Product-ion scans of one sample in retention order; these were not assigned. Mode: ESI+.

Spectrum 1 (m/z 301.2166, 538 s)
(283.2695,10000);
(265.2436,2783);
(255.2336,1410);
(217.1548,1390);
(241.2408,1230);
(199.1637,771);
(201.1601,660);
(187.1240,546);
(227.2463,481);
(273.2780,477);
(259.2617,471);
(171.1103,464);
(215.2573,460);
(203.1852,388);
(173.1734,381);
(231.1648,344);
(195.2122,332);
(209.2219,331);
(213.2021,308);
(185.1637,304);
(239.1662,300);
(284.2021,278)

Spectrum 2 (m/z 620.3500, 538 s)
(201.1120,10000);
(202.1154,6704);
(129.0547,3672);
(403.2230,3518);
(203.1172,3096);
(111.0442,3052);
(133.0860,2534);
(183.1014,2505);
(402.2209,2390);
(603.3275,1920);
(184.1049,1779);
(330.1632,1465);
(130.0582,1405);
(401.2177,1318);
(331.1656,1283);
(256.1628,1262);
(255.1588,1241);
(329.1594,1113);
(101.0599,1044);
(177.1121,1005);
(385.2129,793);
(112.0474,772)

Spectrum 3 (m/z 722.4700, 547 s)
(714.2936,10000);
(705.6442,5635);
(229.7349,1159);
(221.2050,1089);
(704.7374,1042);
(650.9943,1013);
(353.0626,1009);
(651.6407,948);
(273.6971,933);
(696.6160,859);
(317.3650,813);
(309.1818,795);
(538.0034,756);
(687.8049,749);
(397.2100,718);
(295.7020,710);
(291.2708,657);
(670.3292,657);
(711.5579,628);
(265.2006,599);
(675.2322,560);
(243.1679,500)

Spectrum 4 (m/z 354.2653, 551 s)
(301.3063,10000);
(319.3301,9170);
(336.3219,6675);
(196.1942,2162);
(283.3010,1394);
(318.3706,1028);
(180.2134,723);
(265.2497,369);
(217.2022,366);
(245.2820,290);
(337.3481,288);
(291.3170,268);
(137.1522,226);
(191.2154,216);
(163.1808,209)

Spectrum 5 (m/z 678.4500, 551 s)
(670.2057,10000);
(661.6815,3000);
(607.1143,1337);
(630.9365,569);
(352.9518,479);
(660.7158,457);
(335.3199,393);
(221.1987,372);
(626.1647,365);
(648.2762,363);
(330.7910,349);
(291.2831,341);
(308.9680,331);
(251.8605,319);
(375.0312,312);
(229.7497,292);
(273.7653,262);
(617.0630,261);
(177.0717,254);
(396.7176,214);
(265.1715,213);
(317.3440,208)

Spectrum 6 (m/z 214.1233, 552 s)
(197.1756,10000);
(196.2212,9307);
(178.2290,2291);
(170.2050,693);
(99.0630,602);
(140.1091,488);
(156.1832,363);
(152.1175,280);
(173.0985,202)

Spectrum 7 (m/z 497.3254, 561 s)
(410.2213,10000);
(133.0859,3416);
(184.0735,1477);
(187.1438,1323);
(155.1176,1267);
(121.0655,1190);
(123.0810,1160);
(113.0598,956);
(291.2354,745);
(305.8312,723);
(285.8046,613);
(197.9744,602);
(277.8715,592);
(109.8552,591);
(361.6908,588);
(120.9510,581);
(131.0697,578);
(463.1117,529)

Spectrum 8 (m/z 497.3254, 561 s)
(410.2835,10000);
(479.2495,7754);
(454.9556,6738);
(439.4479,2554);
(480.4083,1605);
(312.3473,1196);
(437.3356,1151);
(449.1302,1032);
(452.4249,928);
(309.0405,803);
(353.0884,756);
(438.4850,695);
(399.2447,645);
(421.3964,645);
(465.3611,637);
(491.4502,637);
(365.4087,588);
(461.3641,511);
(488.3355,475);
(453.5192,471);
(423.4241,466);
(229.7432,459)

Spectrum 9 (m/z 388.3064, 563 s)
(329.2854,10000);
(371.3095,8475);
(311.3101,6711);
(332.2216,5312);
(145.0168,4310);
(370.3539,4274);
(85.0563,2741);
(209.2676,2346);
(343.2760,2127);
(191.1913,1673);
(325.2358,1620);
(227.1844,1374);
(331.2343,1136);
(256.2809,1051);
(221.1119,990);
(352.3728,823);
(286.3577,679);
(314.3217,631);
(172.1413,590);
(157.1371,576);
(139.1319,566);
(255.2663,517)

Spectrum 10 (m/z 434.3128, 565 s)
(416.2903,10000);
(376.2605,9191);
(350.2444,8711);
(319.3002,2546);
(210.1867,1827);
(249.1617,1752);
(398.3109,1585);
(149.0612,1326);
(121.1009,1142);
(227.2101,1028);
(422.8736,917);
(98.9846,878);
(164.1070,823);
(187.1470,755);
(362.2947,750);
(248.9271,748);
(237.1268,741);
(123.0796,703);
(286.3171,653);
(211.1926,645);
(108.1443,641);
(219.0918,593)

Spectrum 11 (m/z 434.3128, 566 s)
(416.3269,10000);
(417.2957,1862);
(376.2956,1808);
(398.3406,1683);
(375.2266,857);
(389.2081,709);
(371.1670,639);
(380.3385,301);
(322.9669,286);
(320.9603,270);
(374.3360,260);
(225.2153,259);
(399.2932,232);
(337.3745,230);
(123.0645,229);
(353.2751,208);
(211.2591,202)

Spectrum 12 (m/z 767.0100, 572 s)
(133.0860,10000);
(291.2321,5034);
(177.1121,3135);
(247.2058,2966);
(131.0703,1418);
(165.0911,1133);
(121.0650,1002);
(175.0965,911);
(147.0806,809);
(273.2216,694);
(117.0915,605);
(335.2578,518);
(221.1383,508);
(149.0962,483);
(191.1066,447);
(209.1169,410);
(163.1115,300);
(317.2470,292);
(211.1325,290);
(235.1331,238);
(261.2217,226);
(309.1905,218)

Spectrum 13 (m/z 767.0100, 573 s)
(749.6122,10000);
(758.3140,3162);
(750.6377,2778);
(695.3060,573);
(291.2493,415);
(353.0786,374);
(705.5819,315);
(335.2934,261);
(759.1688,256);
(309.2087,235)

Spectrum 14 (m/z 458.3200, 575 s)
(133.0860,10000);
(121.0648,4485);
(165.0910,3379);
(177.1120,3120);
(291.2319,2729);
(413.2223,2220);
(247.2055,1399);
(209.1171,1370);
(131.0702,1002);
(147.0809,917);
(175.0972,800);
(102.0678,785);
(221.1371,562);
(149.0952,553);
(315.1813,529);
(211.1314,489);
(191.1057,427);
(387.1042,417);
(265.1651,387);
(155.0981,361);
(106.9606,358);
(264.1429,316)

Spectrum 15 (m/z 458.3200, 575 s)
(449.9319,10000);
(386.8453,1076);
(441.3334,436);
(440.3955,417);
(452.7208,267);
(410.7309,256);
(413.2953,238)

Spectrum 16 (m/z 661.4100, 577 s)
(643.5479,10000);
(628.6335,6642);
(569.1440,5136);
(603.4031,4895);
(567.1516,3702);
(549.5891,3052);
(599.5687,2975);
(653.4708,2912);
(652.8560,2789);
(617.6240,2741);
(655.5892,2706);
(522.4050,2364);
(291.2464,2234);
(573.5420,2217);
(529.6628,1964);
(449.0865,1930);
(571.1971,1784);
(272.8404,1757);
(523.4739,1729);
(485.5927,1671);
(585.2621,1634);
(605.3752,1595)

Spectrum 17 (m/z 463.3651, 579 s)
(376.3502,10000);
(370.8076,7378);
(454.8416,2625);
(445.4377,1713);
(446.3741,966);
(362.3421,892);
(431.4463,469);
(418.3981,447);
(405.4803,413);
(419.4190,351);
(417.3847,312);
(377.3559,278);
(427.4985,253);
(390.3923,247);
(407.3717,231);
(400.4067,226)

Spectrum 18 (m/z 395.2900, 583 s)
(378.3245,10000);
(377.3418,5620);
(335.3115,740);
(359.2945,688);
(311.2148,671);
(337.2882,545);
(363.3867,487);
(293.2310,445);
(350.3571,425);
(227.1555,390);
(228.1689,371);
(349.2894,330);
(269.2509,254);
(321.2873,247);
(379.3048,229);
(251.1772,210)

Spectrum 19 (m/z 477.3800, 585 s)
(477.3732,10000);
(459.3558,8203);
(376.3532,6973);
(460.3573,6416);
(432.3159,3792);
(419.3488,1837);
(390.3780,1604);
(417.1685,1343);
(250.1788,1273);
(404.4430,1091);
(468.9821,891);
(392.3756,878);
(421.3488,851);
(400.4245,825);
(403.4026,810);
(468.1996,753);
(384.9019,687);
(414.3916,680);
(364.3708,636);
(429.9925,569);
(431.3661,549);
(445.3984,544)

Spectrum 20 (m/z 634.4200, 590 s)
(133.0859,10000);
(291.2320,3687);
(177.1118,3003);
(247.2056,2539);
(121.0648,1809);
(165.0908,1566);
(131.0703,1318);
(102.0676,1057);
(147.0806,890);
(221.1382,785);
(175.0963,737);
(124.0807,665);
(209.1169,616);
(117.0910,580);
(273.2209,521);
(149.0963,417);
(191.1067,407);
(155.0997,369);
(335.2594,336);
(289.2528,334);
(184.0722,292);
(135.0805,255)

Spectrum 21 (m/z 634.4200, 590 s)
(626.1253,10000);
(617.4972,4287);
(586.9489,2144);
(563.0289,1566);
(291.2986,365);
(604.1899,316);
(374.9992,303);
(581.7715,301);
(352.8924,298);
(309.0785,273);
(273.7987,266);
(397.0307,265);
(335.3033,255);
(251.7818,247);
(330.7198,227);
(295.7374,205)

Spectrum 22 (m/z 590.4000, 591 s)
(582.0911,10000);
(542.8791,7520);
(573.4837,3481);
(519.0269,1631);
(579.1497,605);
(374.8440,544);
(584.8073,492);
(352.6963,394);
(291.3173,392);
(335.2674,391);
(402.7401,378);
(330.6911,306);
(537.2535,295);
(432.0482,288);
(305.8853,285);
(572.5193,284);
(555.5205,283);
(251.7469,267);
(583.0125,246);
(417.4246,233);
(543.5821,226);
(221.1760,212)

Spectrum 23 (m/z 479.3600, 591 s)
(392.2550,10000);
(308.1970,2288);
(102.1279,2142);
(374.2443,2042);
(479.3604,1697);
(103.1311,674);
(460.5612,232)

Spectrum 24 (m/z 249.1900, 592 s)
(132.1094,10000);
(231.1675,8628);
(179.0952,3560);
(118.1127,2578);
(149.1159,905);
(163.0965,876);
(177.2072,784);
(109.1082,767);
(135.1279,699);
(175.0752,592);
(193.1560,569);
(191.1396,429);
(132.9640,403);
(189.1672,371);
(151.1312,327);
(165.1783,267);
(161.1494,229);
(203.1258,204)

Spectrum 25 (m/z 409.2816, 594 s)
(391.3340,10000);
(392.3536,8262);
(374.3911,3037);
(349.2986,1364);
(356.4154,876);
(373.4364,752);
(363.3577,750);
(307.3432,630);
(351.3560,602);
(400.6585,549);
(377.4203,508);
(364.4370,446);
(321.3218,395);
(339.3917,314);
(123.1406,291);
(273.7002,257);
(335.2934,247);
(336.2926,227);
(237.2660,221);
(215.2396,219);
(394.4359,218);
(379.3206,217)

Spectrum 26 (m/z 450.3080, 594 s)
(392.2548,10000);
(308.1966,5127);
(374.2442,4114);
(377.2641,2490);
(133.0854,493);
(376.2521,392);
(317.2798,330);
(161.8484,309);
(90.8903,303);
(158.0882,300);
(258.9524,299);
(428.8553,297);
(250.2286,282);
(161.9139,268)

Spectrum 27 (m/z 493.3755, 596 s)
(392.3454,10000);
(102.1291,9907);
(475.4063,1019);
(487.4022,806);
(454.8184,692);
(445.0336,522);
(448.4199,474);
(400.1667,471);
(433.5045,459);
(476.4010,375);
(435.4262,323);
(118.0789,297);
(393.3190,243);
(417.4239,202)

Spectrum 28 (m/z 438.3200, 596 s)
(393.2578,10000);
(438.3217,3533);
(375.2475,2808);
(309.2005,2498);
(308.1969,1138);
(392.2547,1085);
(337.1764,392);
(374.2439,325);
(336.1919,307);
(406.2339,255)

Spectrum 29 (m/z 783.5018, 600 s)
(392.2802,10000);
(765.4761,4592);
(766.4729,4385);
(748.5569,940);
(725.5668,759);
(374.3628,755);
(757.0826,686);
(501.4443,656);
(184.1238,648);
(308.0616,646);
(723.6926,624);
(739.6924,619);
(747.4598,604);
(724.9548,599);
(685.0759,590);
(743.6998,566);
(751.0709,506);
(693.2944,504);
(720.5958,483);
(680.7179,475);
(371.2342,464);
(736.2937,448)

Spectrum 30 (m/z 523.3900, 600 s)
(132.0895,10000);
(505.2941,3113);
(338.3219,2913);
(484.5793,2864);
(517.3650,1921);
(515.0427,660);
(506.3619,616);
(463.3489,545);
(474.8666,515);
(337.2970,491);
(465.3880,441);
(485.4351,346);
(436.3791,277);
(511.5825,271);
(449.4120,268);
(476.5655,248);
(392.4042,242);
(478.2990,240);
(132.9021,231);
(453.0074,219);
(447.4184,206);
(393.3397,202)

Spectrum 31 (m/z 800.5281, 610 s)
(782.5243,10000);
(783.4320,6377);
(791.6830,5760);
(764.4110,4652);
(678.6545,2827);
(768.4066,2700);
(747.5428,2696);
(648.5123,2554);
(755.6646,2420);
(621.3528,2186);
(619.3253,2171);
(551.4736,2030);
(763.0802,2019);
(742.3655,1903);
(460.8609,1875);
(402.1209,1857);
(633.3429,1795);
(291.2994,1741);
(702.2332,1739);
(296.1829,1702);
(713.5398,1645);
(632.3871,1623)

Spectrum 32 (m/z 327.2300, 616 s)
(327.2323,10000);
(205.0860,5439);
(105.0337,3032);
(309.1489,2561);
(309.2213,452);
(177.0546,299);
(161.1325,266);
(213.1640,266);
(149.0598,248);
(267.2110,220);
(199.1480,218);
(291.2111,212);
(159.1168,203);
(175.1480,179);
(177.0910,177);
(185.1325,160);
(133.1014,160);
(171.1168,158);
(173.1325,142);
(135.1171,133);
(145.1015,127);
(147.1170,118)

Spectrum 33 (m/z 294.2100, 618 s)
(294.2087,10000);
(276.2325,2344);
(221.1170,1372);
(277.2166,1327);
(238.1444,1305);
(150.0629,745);
(180.8261,745);
(276.1987,719);
(277.1808,643);
(263.3284,613);
(245.0785,605);
(254.0098,574);
(259.9446,566);
(237.0193,566);
(166.1450,546);
(145.9864,520);
(263.9666,506)

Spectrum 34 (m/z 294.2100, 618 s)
(277.3457,10000);
(238.2472,4126);
(246.2115,2227);
(266.2174,2219);
(221.1537,1768);
(258.2156,1599);
(224.2354,1509);
(262.2927,1432);
(164.1729,1187);
(237.1777,1183);
(138.0778,1118);
(236.2571,892);
(252.2483,884);
(181.1118,762);
(210.2313,752);
(193.0656,667);
(267.2900,580);
(136.1741,533);
(131.1747,493);
(151.1764,481);
(113.1001,405);
(253.1031,400)

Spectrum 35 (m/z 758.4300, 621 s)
(201.1120,10000);
(323.1394,8359);
(184.0733,7114);
(129.0547,3757);
(299.0618,3142);
(133.0860,3113);
(111.0443,3052);
(401.2163,2646);
(281.0512,2515);
(183.1014,2474);
(359.0287,1934);
(269.0925,1636);
(329.1591,1605);
(355.0692,1544);
(147.0655,1440);
(221.0843,1350);
(415.0370,1349);
(149.0452,1334);
(451.1885,1282);
(132.0444,1273);
(541.2534,1224);
(255.1583,1179)

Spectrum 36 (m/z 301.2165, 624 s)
(283.2933,10000);
(265.2523,4905);
(255.2790,1421);
(241.2456,1334);
(201.2123,1077);
(203.1978,981);
(173.1048,849);
(187.2109,745);
(259.2617,737);
(199.1467,729);
(217.1926,660);
(185.1941,649);
(159.1852,566);
(223.1963,510);
(273.2703,493);
(219.2249,464);
(135.1377,456);
(284.1874,437);
(231.2173,422);
(245.3073,409);
(145.1100,399);
(215.2303,390)

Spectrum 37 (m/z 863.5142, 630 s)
(845.5323,10000);
(854.7791,7531);
(791.5997,3317);
(833.3076,2949);
(810.4259,2677);
(846.5504,2471);
(678.8456,2436);
(803.4446,2404);
(815.2140,2276);
(723.4146,2176);
(669.6682,1936);
(828.5430,1749);
(850.7867,1673);
(605.7034,1642);
(604.8818,1562);
(783.5631,1446);
(773.4865,1428);
(397.2922,1305);
(516.5090,1299);
(724.5112,1292);
(692.6101,1208);
(650.5741,1171)

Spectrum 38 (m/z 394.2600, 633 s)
(310.2031,10000);
(376.2505,5317);
(309.2006,4868);
(308.1971,1637);
(377.1431,1209);
(208.1157,1026);
(207.1131,880);
(209.1187,760);
(224.1392,559);
(225.1428,537);
(374.2455,326);
(226.1465,296);
(107.0855,270);
(292.1940,238);
(121.1010,225);
(291.1878,208);
(93.0699,202)

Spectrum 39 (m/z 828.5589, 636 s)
(811.6514,10000);
(810.7502,5972);
(819.8350,2319);
(643.6487,811);
(624.4969,649);
(767.1587,616);
(656.5154,613);
(744.5688,599);
(723.5588,547);
(784.8103,542);
(757.7457,512);
(352.8143,484);
(793.6359,480);
(325.9912,458);
(662.2155,449);
(790.8215,447);
(274.7200,421);
(796.3309,418);
(437.3040,417);
(763.4875,406);
(764.5463,404);
(816.8789,404)

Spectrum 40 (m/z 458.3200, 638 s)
(449.9598,10000);
(386.8585,1161);
(410.7471,622);
(452.7059,616);
(441.4556,370);
(447.1526,222);
(440.3961,208)

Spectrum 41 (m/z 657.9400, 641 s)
(133.0859,10000);
(247.2056,2186);
(177.1118,2073);
(121.0649,1934);
(134.0893,1655);
(90.0632,1652);
(291.2311,1248);
(102.0677,1218);
(248.2084,1115);
(165.0912,1093);
(131.0704,1057);
(147.0807,907);
(122.0683,807);
(117.0911,673);
(292.2335,645);
(191.1065,567);
(178.1152,520);
(175.0965,476);
(132.0742,419);
(124.0799,389);
(149.0951,385);
(442.3911,372)

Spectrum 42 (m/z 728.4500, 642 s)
(133.0860,10000);
(121.0648,7102);
(165.0902,4108);
(177.1119,3770);
(131.0698,2799);
(106.9195,2789);
(106.9581,2293);
(317.1691,2228);
(703.7596,2218);
(190.9854,2206);
(402.8063,2177);
(513.5688,2160);
(116.1009,2022);
(438.7668,2016);
(143.9216,1979);
(548.1913,1965);
(662.7224,1941);
(104.9584,1888)

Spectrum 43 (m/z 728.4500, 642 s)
(711.5269,10000);
(710.7637,5646);
(617.7148,1118);
(712.4491,927);
(693.6958,889);
(535.3633,844);
(665.4957,833);
(709.6199,829);
(720.0023,825);
(620.9318,768);
(631.4825,684);
(708.3431,680);
(623.4470,658);
(353.3842,601);
(687.6697,599);
(688.5765,572);
(455.5486,554);
(647.5109,547);
(465.9564,525);
(333.2817,519);
(692.4991,518);
(717.0914,512)

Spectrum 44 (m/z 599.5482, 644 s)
(487.5184,10000);
(460.5267,6392);
(486.5945,1033);
(590.7092,928);
(348.3711,540);
(140.1178,512);
(488.3553,250);
(374.3787,207)

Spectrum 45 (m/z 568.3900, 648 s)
(133.0859,10000);
(177.1120,3594);
(207.9979,3323);
(291.2320,3162);
(481.2322,3040);
(247.2055,2341);
(121.0648,2303);
(165.0908,1956);
(131.0702,1252);
(221.1385,1028);
(102.0676,922);
(147.0802,896);
(463.2219,881);
(175.0965,819);
(209.1173,768);
(124.0806,686);
(361.2729,522);
(273.2216,471);
(155.0988,469);
(117.0910,425);
(149.0959,421);
(199.1250,418)

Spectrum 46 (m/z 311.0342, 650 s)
(225.9676,10000);
(112.0743,7378);
(293.2685,4033);
(283.1953,3027);
(189.1130,916);
(275.2234,518);
(227.0410,478);
(292.2756,387);
(147.1766,349);
(138.1014,341);
(255.2327,316);
(237.2829,269);
(257.2843,228);
(153.1439,222);
(195.1456,218);
(149.1597,213)

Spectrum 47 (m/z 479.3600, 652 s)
(392.2551,10000);
(374.2443,1987);
(308.1969,1837);
(102.1281,1548);
(479.3611,1267);
(103.1311,784);
(350.2468,607);
(477.1289,555);
(285.1116,522);
(243.9419,456);
(449.4499,451);
(387.6586,445);
(238.9087,433);
(145.9601,424);
(104.1018,407);
(439.7386,405);
(298.2296,397);
(139.9578,362)

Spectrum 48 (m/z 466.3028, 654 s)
(291.1943,10000);
(337.1872,7065);
(375.2520,5176);
(184.0733,3318);
(319.1764,3191);
(104.1071,1835);
(235.1188,1780);
(320.1844,928);
(236.1267,733);
(421.2443,659);
(395.2940,351);
(413.3058,306);
(263.1133,304);
(253.1295,288);
(448.2812,276);
(300.2774,244);
(103.0389,228)

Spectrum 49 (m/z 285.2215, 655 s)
(267.3104,10000);
(201.1863,2126);
(183.1935,881);
(243.1919,747);
(197.2048,732);
(215.2417,707);
(171.0301,671);
(257.2878,559);
(211.2069,537);
(225.2466,527);
(173.1687,371);
(229.2493,297);
(239.3013,231)

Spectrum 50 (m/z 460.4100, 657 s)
(348.3353,10000);
(451.5019,3489);
(452.3633,3407);
(415.2816,2987);
(321.2979,2965);
(442.3235,2461);
(443.2850,1660);
(140.1561,1311);
(389.2985,983);
(397.2657,840);
(349.3110,828);
(347.3970,549);
(425.3127,370);
(209.1562,345);
(322.2313,340);
(424.2961,317);
(402.3638,272);
(388.3655,261);
(404.2582,252);
(416.3787,249);
(359.3304,246);
(343.2832,231)

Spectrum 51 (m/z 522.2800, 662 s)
(337.3134,10000);
(504.3290,7310);
(417.2952,582);
(516.1592,502);
(263.2563,217)

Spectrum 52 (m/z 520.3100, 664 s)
(502.3716,10000);
(503.3899,5103);
(335.2885,1881);
(475.2689,991);
(415.2948,939);
(448.4940,582);
(460.4262,338);
(511.7296,294);
(417.6960,231);
(243.2619,222);
(433.3465,214);
(488.4233,201)

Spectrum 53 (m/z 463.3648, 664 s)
(376.2598,10000);
(133.0850,1198);
(210.1844,899);
(142.9492,896);
(377.2578,775);
(350.2951,752);
(96.8903,735);
(300.2880,684);
(134.8465,647);
(176.9933,607);
(267.2961,559)

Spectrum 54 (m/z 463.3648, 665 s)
(376.3625,10000);
(445.4173,5620);
(446.3133,3856);
(370.8011,3302);
(405.4214,1658);
(365.3719,1439);
(343.3486,981);
(350.4326,966);
(349.3457,819);
(427.4958,783);
(403.2618,694);
(417.4502,688);
(455.0821,614);
(400.3493,539);
(419.4503,503);
(390.3861,474);
(418.4199,470);
(361.3120,435);
(375.3843,380);
(351.4244,365);
(431.4010,351);
(402.3304,324)

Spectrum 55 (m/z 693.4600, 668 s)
(133.0860,10000);
(103.0392,3999);
(177.1121,3298);
(291.2322,1990);
(131.0704,1882);
(277.2166,1862);
(121.0651,1626);
(233.1898,1621);
(247.2058,1494);
(165.0909,1454);
(292.2356,1346);
(175.0966,1263);
(102.0678,1154);
(147.0806,1154);
(221.1382,861);
(117.0913,789);
(209.1176,673);
(147.0654,622);
(124.0809,512);
(199.1256,512);
(191.1071,481);
(104.0423,431)

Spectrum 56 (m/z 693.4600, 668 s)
(685.1630,10000);
(676.5702,4231);
(645.7158,2605);
(629.1394,2483);
(675.5443,2207);
(640.7467,560);
(291.3306,527);
(658.3551,480);
(335.2835,471);
(652.6616,409);
(177.1094,397);
(221.1377,395);
(550.2903,367);
(663.1039,363);
(331.0468,337);
(549.2695,336);
(353.0495,335);
(309.2292,331);
(235.1319,301);
(301.8987,293);
(345.7305,285);
(279.1958,282)

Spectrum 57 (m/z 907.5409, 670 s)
(889.5311,10000);
(429.0087,3955);
(341.0480,3100);
(890.5317,3082);
(430.0187,2943);
(355.1602,2938);
(891.3087,2915);
(815.4734,2633);
(855.4362,2243);
(587.3508,2015);
(847.5936,2009);
(820.7767,1853);
(876.5649,1503);
(570.1398,1371);
(849.3682,1235);
(870.4781,1234);
(791.2283,1217);
(637.4027,1193);
(866.6372,1182);
(824.5814,1175);
(881.6411,1162);
(718.6516,1114)

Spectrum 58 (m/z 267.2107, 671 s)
(183.1487,10000);
(249.2383,9800);
(197.1703,5415);
(169.1176,3506);
(211.1539,3350);
(231.2935,3091);
(235.1542,2715);
(225.2054,2391);
(199.1830,2146);
(239.2370,1703);
(193.2394,1499);
(141.1075,1473);
(209.1743,1255);
(185.1375,1168);
(155.0933,1068);
(171.2086,648);
(143.1283,575);
(237.2637,524);
(165.1743,520);
(147.1427,479);
(161.1847,476);
(250.0999,452)

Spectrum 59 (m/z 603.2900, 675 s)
(361.3724,10000);
(269.2816,7183);
(287.3258,5728);
(585.4579,5347);
(317.1647,2805);
(594.7745,2749);
(441.3672,1683);
(545.4594,1150);
(586.4833,1131);
(463.4709,1114);
(489.5853,1077);
(490.5664,1071);
(335.2316,894);
(465.4225,657);
(189.2297,445);
(155.1078,426);
(343.3255,409);
(415.2699,386);
(269.9261,380);
(595.6501,370);
(488.6728,353);
(584.7568,351)

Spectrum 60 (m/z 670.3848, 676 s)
(133.0857,10000);
(599.5493,6273);
(300.2781,3871);
(177.1113,2625);
(103.0389,2481);
(184.0726,1697);
(147.0795,1679);
(291.2314,1672);
(131.0702,1357);
(117.0906,1337);
(247.2046,1266);
(113.0594,1209);
(102.0682,1169);
(650.7281,1134);
(176.0405,1082);
(439.2717,1057);
(371.3359,1048);
(275.3099,1043);
(382.3052,972);
(376.2766,947);
(198.0680,935);
(300.0928,903)

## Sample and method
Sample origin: Mus musculus; MERS coronavirus
MS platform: LTQ Orbitrap Velos
Study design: Lipidomics of lungs from hDPP4 transgenic mice infected with mouse-adapted icMERS-CoV at two doses, compared with mock-infected controls, sampled on days 2, 4 and 7. The study is part of a multi-omics compendium of host responses to viral infection.
Material: lung
Method: lipidomics LC-MS/MS positive mode, LTQ Orbitrap Velos, HSS T3
Strain: C57BL/6J-hDPP4
Dose: 5x10^6 pfu
Time: day 7
Treatment: icMERS-CoV MA1 infection, 5x10^6 pfu
Study: Mouse lung lipidome response to an icMERS coronavirus MM001
